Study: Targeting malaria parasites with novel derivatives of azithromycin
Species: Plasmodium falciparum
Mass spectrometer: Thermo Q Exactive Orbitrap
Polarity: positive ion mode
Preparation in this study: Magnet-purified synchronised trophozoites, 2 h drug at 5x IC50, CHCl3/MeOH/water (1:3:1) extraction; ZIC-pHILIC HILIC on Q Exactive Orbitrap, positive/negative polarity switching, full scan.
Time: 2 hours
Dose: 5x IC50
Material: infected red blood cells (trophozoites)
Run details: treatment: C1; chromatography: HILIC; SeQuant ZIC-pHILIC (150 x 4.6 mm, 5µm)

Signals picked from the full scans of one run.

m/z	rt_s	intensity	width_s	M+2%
94.180	252	1.1e5	16	-
745.498	253	2.0e5	24	-
676.544	253	1.7e5	21	-
611.544	254	1.5e5	10	-
208.162	256	2.0e5	5	-
105.890	256	1.2e5	16	-
105.953	257	1.9e5	29	-
812.542	257	1.7e5	9	-
428.373	258	1.8e5	12	-
453.319	259	1.5e5	16	-
750.541	269	1.2e5	10	-
423.086	272	1.3e5	11	-
94.180	273	9.3e4	9	-
799.564	274	2.2e5	6	-
790.557	274	1.8e5	6	-
339.289	274	1.1e5	8	-
400.243	275	1.2e5	6	-
725.556	275	1.1e5	5	-
789.554	276	9.1e4	6	-
105.890	276	6.9e4	7	-
227.187	278	1.4e5	5	-
184.067	278	1.1e5	20	-
184.074	278	1.1e5	10	-
776.610	279	1.2e5	13	-
662.569	279	1.1e5	10	-
87.287	279	6.9e4	6	-
804.550	281	2.0e5	11	-
239.138	281	1.9e5	7	-
790.555	281	1.4e5	9	-
812.543	282	1.2e5	10	-
226.180	283	1.9e5	10	-
432.315	283	1.8e5	11	-
209.165	283	1.7e5	6	-
144.982	284	1.8e5	8	-
356.278	284	1.7e5	23	-
339.345	284	1.0e5	20	-
321.283	285	1.5e5	11	-
203.139	285	1.1e5	18	-
812.676	285	7.9e4	8	-
285.242	286	2.2e5	18	-
